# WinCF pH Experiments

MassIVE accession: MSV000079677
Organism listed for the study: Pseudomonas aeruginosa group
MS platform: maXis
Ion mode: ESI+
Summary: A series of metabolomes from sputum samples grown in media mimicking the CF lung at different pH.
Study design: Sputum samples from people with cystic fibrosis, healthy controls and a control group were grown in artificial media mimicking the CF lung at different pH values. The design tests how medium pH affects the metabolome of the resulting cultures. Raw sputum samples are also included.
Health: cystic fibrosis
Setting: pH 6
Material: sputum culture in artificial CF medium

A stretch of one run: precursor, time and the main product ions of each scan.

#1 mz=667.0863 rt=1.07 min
(112.0519 12),(152.0557 12),(176.9936 11),(249.0599 9),(286.0012 9),(381.9895 9),(420.8153 8),(432.7566 11),(440.8242 15),(446.8797 8),(592.9056 10),(596.0074 11),(600.8895 8),(622.0281 100),(622.1220 8),(622.8624 10),(623.0323 13),(624.0287 18)

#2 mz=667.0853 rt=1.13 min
(142.9364 9),(151.0818 9),(158.1003 11),(163.0598 10),(213.0182 11),(219.1747 10),(270.9465 11),(275.1013 9),(373.1564 9),(392.0984 10),(392.3148 9),(466.8647 10),(478.0027 14),(521.9906 10),(540.0095 9),(541.8495 16),(543.9800 13),(622.0270 100)

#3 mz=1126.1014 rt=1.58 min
(143.0766 11),(144.0794 11),(146.0569 17),(160.0709 11),(170.0577 19),(188.0699 68),(189.0783 9),(195.0246 9),(205.0977 100),(206.1032 24),(227.0798 8),(409.1778 6),(469.1351 9),(478.2113 11),(774.4434 6),(922.0241 8),(923.0480 6),(945.5211 7)

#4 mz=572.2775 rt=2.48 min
(134.0461 10),(152.0569 100),(171.0805 13),(186.0882 17),(187.1062 10),(197.1232 10),(207.0764 14),(239.1595 10),(286.1390 9),(323.0637 12),(331.0495 9),(375.0363 10),(436.6689 9),(441.9058 9),(458.2206 9),(473.0654 10),(494.2485 15),(523.3992 9)

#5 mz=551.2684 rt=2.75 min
(108.0440 13),(127.0870 41),(171.0773 27),(184.0763 14),(189.0860 24),(243.1322 15),(247.1625 12),(286.1394 21),(317.6720 16),(381.2198 14),(383.1912 100),(384.1945 14),(440.2106 31),(452.1857 21),(454.2381 14),(456.2045 16),(493.7361 15),(532.2634 15)

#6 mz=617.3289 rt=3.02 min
(141.1073 75),(199.1088 74),(208.1004 72),(226.1214 73),(249.1510 74),(269.1565 74),(294.7876 73),(295.1395 72),(331.1715 86),(341.1107 81),(387.1429 78),(415.1888 95),(432.1740 75),(477.9892 77),(479.9953 82),(515.0203 72),(527.2219 72),(539.9944 100)

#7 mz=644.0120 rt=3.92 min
(103.8742 21),(203.0993 51),(204.0995 16),(228.1429 19),(270.1584 17),(281.2109 17),(291.2015 16),(300.1561 100),(340.8388 17),(345.1460 17),(356.1559 23),(358.1996 17),(475.0952 17),(504.0763 16),(519.9804 17),(529.2682 18),(558.3480 16),(617.2098 17)

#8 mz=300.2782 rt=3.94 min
(125.0879 8),(136.0766 8),(140.1445 100),(141.1451 19),(171.1240 11),(200.0672 8),(208.1720 14),(209.1520 17),(210.1512 10),(227.0813 8),(235.1678 16),(239.1287 10),(249.1006 9),(259.0873 10),(261.1784 12),(263.7309 21),(264.2358 30),(280.9976 9)

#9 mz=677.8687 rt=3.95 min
(153.0475 12),(199.1785 22),(215.1440 13),(227.1789 12),(274.1391 39),(275.1934 18),(282.1418 22),(371.1927 100),(372.1999 38),(373.1969 17),(383.1441 13),(385.2155 14),(421.2719 12),(450.9099 11),(486.2733 12),(581.3381 18),(620.1417 12),(675.8337 15)

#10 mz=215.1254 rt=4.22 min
(91.0531 9),(104.0505 11),(105.0322 8),(120.0406 7),(130.0629 11),(131.0892 6),(136.9296 8),(136.9615 8),(137.0539 8),(153.0697 6),(158.0595 15),(159.0677 100),(160.0716 16),(172.0769 28),(175.0526 7),(178.9984 8),(190.0846 9),(190.9461 8)

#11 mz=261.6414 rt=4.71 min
(95.0817 29),(95.9773 30),(133.1018 27),(135.0952 30),(143.9988 40),(146.0592 27),(159.0673 100),(161.1373 29),(162.0068 30),(162.0526 70),(162.1345 29),(163.0673 36),(175.0613 33),(180.0202 41),(186.0935 34),(190.0543 30),(201.1088 32),(259.8237 30)

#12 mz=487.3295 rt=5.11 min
(120.0984 12),(136.0651 9),(146.0593 8),(159.0088 10),(160.0381 8),(173.0778 8),(239.9902 9),(243.1569 8),(244.1689 100),(245.1749 38),(246.1884 10),(247.9850 8),(271.8633 10),(272.0403 8),(319.2289 9),(335.1089 10),(393.1065 10),(461.1953 9)

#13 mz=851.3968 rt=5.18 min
(307.0034 8),(325.0264 8),(328.7173 9),(339.2553 8),(437.1955 100),(438.1956 22),(439.1480 8),(496.0309 9),(531.0898 11),(537.1400 11),(561.0991 10),(596.9977 9),(655.1030 9),(715.8744 8),(783.4137 9),(805.1944 9),(808.0176 23),(849.3331 11)

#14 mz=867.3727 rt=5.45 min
(133.0835 10),(133.1018 8),(184.0761 8),(247.1092 10),(248.0632 8),(311.2658 11),(437.1915 26),(450.0407 8),(453.1678 100),(453.2470 10),(453.8311 8),(454.1701 12),(454.2505 9),(456.1671 9),(477.3203 8),(548.7559 9),(557.2493 9),(597.1722 8)

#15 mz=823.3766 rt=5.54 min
(148.0550 10),(189.1264 11),(221.0885 10),(271.0312 10),(340.8238 9),(388.1990 9),(394.3682 10),(408.4308 10),(409.1670 11),(410.1952 9),(416.2075 11),(422.2228 10),(437.1924 100),(455.2294 9),(544.1462 11),(686.1088 9),(689.3564 9),(790.4276 10)

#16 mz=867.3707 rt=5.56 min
(87.9335 7),(165.0531 8),(170.0756 8),(186.8752 7),(250.1148 7),(311.2845 7),(343.1323 7),(346.8391 8),(432.6859 10),(437.1902 14),(451.9824 7),(453.0141 8),(453.1661 100),(453.2411 7),(454.1731 51),(542.8256 7),(630.7197 8),(636.9651 7)

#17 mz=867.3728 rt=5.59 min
(173.0786 8),(354.4174 4),(418.1202 5),(452.7353 4),(453.1672 100),(453.2627 6),(454.1710 33),(454.2368 5),(454.2708 5),(455.1679 16),(456.1679 5)

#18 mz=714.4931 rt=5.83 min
(109.1065 10),(119.0876 11),(123.1454 11),(126.0118 10),(211.2050 10),(224.9327 11),(255.2177 10),(263.2311 9),(282.2418 10),(282.2798 100),(283.2827 21),(283.3299 11),(284.2826 23),(300.2886 10),(302.3014 15),(437.1954 46),(483.1661 9),(517.2507 11)

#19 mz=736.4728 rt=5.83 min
(72.0187 7),(136.0928 7),(319.2249 8),(321.0108 6),(321.1932 6),(323.1512 9),(325.2450 6),(325.3587 15),(326.3105 7),(327.3307 6),(328.1264 8),(437.1927 100),(438.1986 43),(439.1972 13),(453.1624 6),(468.0333 6),(504.0182 7),(602.2836 8)

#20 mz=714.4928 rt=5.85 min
(282.2795 100),(283.2831 28),(284.2867 7),(300.2880 14),(437.1958 8)

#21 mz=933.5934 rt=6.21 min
(216.0693 8),(313.2735 10),(314.2744 19),(339.2856 39),(339.3125 14),(393.2406 11),(436.2839 15),(437.2850 10),(454.2955 80),(455.2966 23),(456.2970 10),(462.2940 11),(476.2706 64),(476.3154 8),(477.2766 18),(478.2696 11),(480.3101 100),(481.3151 13)

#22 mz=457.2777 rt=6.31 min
(115.0508 11),(126.1057 9),(140.0635 9),(155.1077 9),(184.0675 17),(233.1055 10),(242.2820 10),(301.1076 9),(302.0569 10),(313.1622 12),(335.0543 10),(340.2775 9),(344.2196 11),(345.2124 11),(353.1163 12),(374.2436 11),(455.4328 14),(457.2744 100)

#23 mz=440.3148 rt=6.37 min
(97.1023 15),(107.0874 15),(109.0982 16),(123.1154 19),(134.1059 15),(140.0706 18),(155.0113 31),(172.0490 17),(184.0789 20),(232.0597 14),(266.2864 100),(267.2931 26),(284.2955 38),(285.3013 19),(353.2621 17),(395.3561 14),(397.2199 16),(406.1636 14)

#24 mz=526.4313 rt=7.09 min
(104.1083 38),(133.0867 63),(140.1449 15),(184.0738 100),(203.1295 12),(212.8295 11),(240.0948 13),(258.1092 12),(259.2634 13),(283.1442 13),(327.2020 15),(337.2701 11),(341.3099 11),(349.1940 22),(353.2994 25),(433.3149 12),(444.2152 12),(459.1996 14)

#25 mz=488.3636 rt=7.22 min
(95.0837 14),(115.0871 16),(117.0122 17),(132.1085 17),(147.0363 14),(155.0088 13),(162.0486 16),(165.0307 23),(181.0869 15),(184.0751 16),(229.0037 29),(258.0551 20),(263.0636 14),(271.1428 15),(359.2839 17),(360.2454 18),(379.2362 14),(488.3614 100)

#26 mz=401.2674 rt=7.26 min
(109.1002 20),(111.1172 12),(132.9092 10),(138.1411 15),(161.1413 11),(173.1013 12),(211.0613 13),(216.9759 11),(218.0166 14),(248.1414 13),(285.1142 13),(317.2043 12),(325.3130 13),(331.9251 12),(383.3424 11),(398.1353 12),(399.3097 100),(399.3629 16)

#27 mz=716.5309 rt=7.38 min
(133.0855 17),(161.0253 9),(177.1119 15),(180.8916 9),(184.0735 100),(185.1132 10),(221.1391 9),(237.2206 10),(260.9030 10),(268.0974 9),(282.2819 10),(319.1474 9),(344.2675 10),(417.2628 9),(505.3176 11),(575.4964 35),(576.5003 14),(577.5038 14)

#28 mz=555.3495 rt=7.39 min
(142.0939 16),(163.1526 17),(169.8995 15),(182.0162 16),(186.0827 19),(200.0279 15),(203.0926 16),(211.1293 32),(232.0052 16),(301.1375 16),(357.1976 64),(358.1918 19),(385.2194 30),(409.2910 71),(410.2985 24),(448.3472 15),(526.6283 18),(555.3488 100)

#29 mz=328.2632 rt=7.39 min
(99.0813 8),(121.0981 8),(139.0303 9),(147.1118 8),(149.1431 7),(151.0621 8),(159.0691 9),(167.0357 7),(171.0192 9),(172.0743 9),(173.0816 8),(174.0703 11),(185.0429 8),(237.1624 8),(308.2899 7),(310.3490 11),(313.1743 8),(328.2625 100)

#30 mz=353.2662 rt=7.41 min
(91.0720 10),(121.1008 8),(122.1042 9),(125.0002 56),(147.1182 11),(159.0609 9),(165.0941 10),(166.0609 8),(172.0809 9),(184.0730 100),(185.0699 8),(187.0954 11),(264.2682 47),(265.2718 12),(284.2926 9),(306.2897 9),(337.2007 9),(349.2311 8)
